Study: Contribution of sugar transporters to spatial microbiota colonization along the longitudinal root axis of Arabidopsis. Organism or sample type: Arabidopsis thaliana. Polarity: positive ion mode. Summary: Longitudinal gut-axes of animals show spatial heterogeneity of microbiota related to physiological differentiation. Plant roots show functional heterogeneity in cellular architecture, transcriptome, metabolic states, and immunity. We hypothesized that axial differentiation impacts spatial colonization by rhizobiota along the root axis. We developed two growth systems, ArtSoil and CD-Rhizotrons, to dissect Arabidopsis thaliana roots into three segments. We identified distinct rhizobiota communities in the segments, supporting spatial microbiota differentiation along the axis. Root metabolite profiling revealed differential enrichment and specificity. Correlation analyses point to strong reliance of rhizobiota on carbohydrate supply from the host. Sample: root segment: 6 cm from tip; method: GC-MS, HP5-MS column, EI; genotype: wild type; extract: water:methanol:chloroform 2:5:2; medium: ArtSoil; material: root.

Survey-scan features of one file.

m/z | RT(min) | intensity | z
113.031 | 8.53 | 1.4e4 | 1
119.998 | 8.53 | 1.4e4 | -
177.988 | 8.53 | 1.4e4 | -
103.972 | 8.53 | 1.3e4 | -
179.976 | 8.53 | 1.1e4 | -
175.007 | 8.53 | 1.1e4 | -
66.022 | 8.53 | 1.0e4 | -
175.983 | 8.53 | 1.0e4 | -
86.973 | 8.53 | 9.5e3 | -
160.989 | 8.53 | 9.5e3 | -
138.986 | 8.53 | 9.3e3 | -
90.945 | 8.53 | 9.2e3 | -
154.990 | 8.53 | 8.8e3 | -
163.971 | 8.53 | 7.8e3 | -
305.653 | 8.53 | 7.8e3 | -
308.962 | 8.53 | 7.7e3 | -
100.994 | 8.53 | 7.6e3 | -
297.059 | 8.53 | 7.5e3 | -
103.997 | 8.53 | 7.2e3 | -
101.996 | 8.53 | 7.1e3 | -
78.991 | 8.53 | 6.7e3 | -
87.025 | 8.53 | 5.9e3 | -
108.958 | 8.53 | 5.8e3 | -
63.001 | 8.53 | 5.2e3 | -
86.994 | 8.53 | 5.0e3 | -
198.974 | 8.53 | 4.9e3 | -
62.012 | 8.53 | 4.5e3 | -
237.054 | 8.53 | 4.5e3 | -
282.036 | 8.53 | 3.6e3 | -
134.509 | 8.53 | 3.4e3 | -
73.394 | 8.53 | 3.4e3 | -
96.007 | 8.53 | 3.4e3 | -
107.014 | 8.54 | 7.5e3 | -
241.049 | 8.54 | 4.4e3 | -
71.086 | 8.60 | 3.1e3 | 1
181.009 | 8.62 | 1.5e4 | 1
154.994 | 8.62 | 1.4e4 | 1
162.998 | 8.62 | 6.3e3 | 1
136.983 | 8.62 | 4.1e3 | -
164.982 | 8.62 | 3.1e3 | -
184.042 | 8.66 | 3.1e3 | 1
183.049 | 8.66 | 3.3e3 | -
429.092 | 8.68 | 4.0e3 | 1
341.020 | 8.68 | 7.5e3 | 1
231.088 | 8.69 | 4.0e3 | -
180.049 | 8.70 | 2.5e4 | 1
136.058 | 8.70 | 1.6e4 | 1
78.032 | 8.70 | 1.4e4 | -
106.030 | 8.70 | 6.6e3 | -
74.048 | 8.74 | 8.1e3 | -
220.114 | 8.74 | 5.4e3 | -
87.051 | 8.74 | 3.9e3 | -
218.105 | 8.74 | 3.7e3 | -
117.073 | 8.74 | 2.0e4 | 1
158.136 | 8.74 | 2.0e4 | 1
219.111 | 8.74 | 1.8e4 | -
146.100 | 8.74 | 9.6e3 | -
132.049 | 8.74 | 6.4e3 | -
218.103 | 8.74 | 3.7e3 | -
131.043 | 8.75 | 1.1e4 | -
71.085 | 8.75 | 2.9e3 | -
160.116 | 8.81 | 5.0e3 | 1
248.131 | 8.89 | 2.3e4 | -
86.042 | 8.89 | 1.5e4 | 1
276.126 | 8.89 | 8.5e3 | 1
133.048 | 8.89 | 7.6e3 | -
100.057 | 8.89 | 7.6e3 | -
249.130 | 8.89 | 6.5e3 | -
130.063 | 8.89 | 4.3e3 | -
250.129 | 8.89 | 3.3e3 | -
69.069 | 8.90 | 3.3e3 | -
150.051 | 8.90 | 3.9e3 | -
149.055 | 8.91 | 2.7e4 | 1
247.081 | 8.91 | 1.7e4 | -
172.055 | 8.91 | 8.1e3 | -
133.014 | 8.91 | 4.6e3 | -
173.061 | 8.91 | 3.7e3 | -
61.012 | 8.91 | 3.7e3 | -
129.037 | 8.91 | 7.1e3 | -
251.969 | 8.97 | 3.2e3 | -
310.970 | 8.97 | 1.8e4 | 1
345.013 | 8.97 | 1.7e4 | 1
433.083 | 8.97 | 1.6e4 | 1
131.035 | 8.97 | 9.5e3 | -
248.987 | 8.97 | 9.4e3 | 1
359.026 | 8.97 | 8.0e3 | 1
328.982 | 8.97 | 5.1e3 | -
117.022 | 8.97 | 5.0e3 | -
222.936 | 8.97 | 4.8e3 | 1
236.954 | 8.97 | 4.5e3 | -
252.977 | 8.97 | 4.2e3 | -
308.964 | 8.97 | 3.9e3 | -
380.993 | 8.97 | 3.8e3 | -
339.012 | 8.97 | 3.7e3 | -
205.017 | 8.97 | 3.5e3 | 1
281.049 | 8.97 | 3.5e3 | 1
399.034 | 8.97 | 3.1e3 | -
207.032 | 8.97 | 2.7e4 | 1
191.000 | 8.97 | 1.3e4 | 1
250.970 | 8.97 | 1.3e4 | 1
413.056 | 8.97 | 1.2e4 | 1
266.999 | 8.97 | 1.2e4 | -
294.940 | 8.97 | 9.7e3 | 1
133.045 | 8.97 | 6.4e3 | -
323.005 | 8.97 | 5.4e3 | -
397.024 | 8.97 | 5.3e3 | 1
265.003 | 8.97 | 3.6e3 | -
263.002 | 8.97 | 3.1e3 | -
267.998 | 8.97 | 3.1e3 | -
69.069 | 9.01 | 3.4e3 | -
281.129 | 9.01 | 2.6e4 | 1
134.043 | 9.01 | 2.3e4 | 1
90.035 | 9.01 | 1.2e4 | -
110.022 | 9.01 | 1.1e4 | -
132.062 | 9.01 | 7.2e3 | -
108.026 | 9.01 | 6.0e3 | -
85.101 | 9.01 | 4.4e3 | -
131.039 | 9.01 | 4.1e3 | -
130.068 | 9.01 | 4.0e3 | -
118.048 | 9.01 | 3.3e3 | -
204.101 | 9.01 | 3.1e3 | 1
184.040 | 9.01 | 2.3e4 | 1
112.054 | 9.01 | 1.7e4 | -
224.108 | 9.01 | 1.5e4 | 1
78.024 | 9.01 | 1.2e4 | -
267.114 | 9.01 | 9.0e3 | 1
60.026 | 9.01 | 7.6e3 | -
71.085 | 9.01 | 6.7e3 | -
223.100 | 9.01 | 4.4e3 | -
63.007 | 9.01 | 4.0e3 | -
185.108 | 9.01 | 3.5e3 | -
84.043 | 9.01 | 3.4e3 | -
227.082 | 9.14 | 1.2e4 | 1
100.058 | 9.14 | 4.0e3 | -
202.072 | 9.14 | 3.0e3 | -
102.050 | 9.16 | 7.7e3 | -
103.057 | 9.16 | 7.0e3 | -
89.042 | 9.16 | 3.0e3 | -
149.055 | 9.16 | 1.5e4 | 1
205.107 | 9.16 | 1.1e4 | 1
133.047 | 9.16 | 1.1e4 | -
133.014 | 9.16 | 1.0e4 | -
117.037 | 9.16 | 1.0e4 | -
131.036 | 9.16 | 8.0e3 | -
307.120 | 9.16 | 7.9e3 | -
217.073 | 9.16 | 5.0e3 | -
101.042 | 9.16 | 3.9e3 | -
341.017 | 9.18 | 4.0e3 | 1
184.040 | 9.19 | 2.3e4 | 1
285.106 | 9.19 | 1.0e4 | 1
130.068 | 9.19 | 3.3e3 | -
134.043 | 9.20 | 1.5e4 | 1
174.113 | 9.20 | 4.3e3 | -
86.042 | 9.20 | 4.0e3 | 1
99.026 | 9.22 | 5.2e3 | -
241.081 | 9.23 | 7.8e3 | 1
255.098 | 9.23 | 5.3e3 | -
256.103 | 9.23 | 4.1e3 | 1
245.066 | 9.25 | 2.6e4 | 1
143.053 | 9.25 | 3.5e3 | -
341.017 | 9.27 | 3.3e3 | -
221.085 | 9.33 | 2.1e4 | 1
281.052 | 9.33 | 1.1e4 | 1
267.000 | 9.33 | 1.0e4 | -
355.070 | 9.33 | 9.4e3 | 1
443.141 | 9.33 | 8.2e3 | -
444.142 | 9.33 | 4.5e3 | -
129.037 | 9.38 | 1.9e4 | -
131.050 | 9.38 | 1.3e4 | -
74.048 | 9.38 | 5.6e3 | -
61.011 | 9.38 | 4.5e3 | 1
132.058 | 9.38 | 3.9e3 | -
109.101 | 9.38 | 2.5e4 | -
129.127 | 9.38 | 2.2e4 | 1
111.117 | 9.38 | 2.0e4 | 1
72.057 | 9.38 | 1.9e4 | -
71.049 | 9.38 | 1.1e4 | -
83.085 | 9.38 | 9.8e3 | -
81.070 | 9.38 | 8.5e3 | -
95.085 | 9.38 | 7.0e3 | -
113.096 | 9.38 | 6.3e3 | -
71.084 | 9.38 | 6.0e3 | -
110.108 | 9.38 | 5.3e3 | -
84.093 | 9.38 | 4.6e3 | -
85.100 | 9.38 | 4.5e3 | -
85.062 | 9.38 | 3.8e3 | -
82.077 | 9.38 | 3.7e3 | -
96.092 | 9.38 | 3.3e3 | -
67.054 | 9.39 | 8.2e3 | -
87.044 | 9.42 | 3.7e3 | -
207.033 | 9.42 | 1.4e4 | -
343.018 | 9.42 | 5.7e3 | -
241.082 | 9.42 | 3.6e3 | 1
192.984 | 9.43 | 3.2e3 | -
72.039 | 9.47 | 3.9e3 | -
189.088 | 9.48 | 2.1e4 | -
306.137 | 9.48 | 2.1e4 | 1
132.084 | 9.48 | 1.8e4 | -
149.055 | 9.48 | 1.8e4 | -
216.088 | 9.48 | 1.5e4 | -
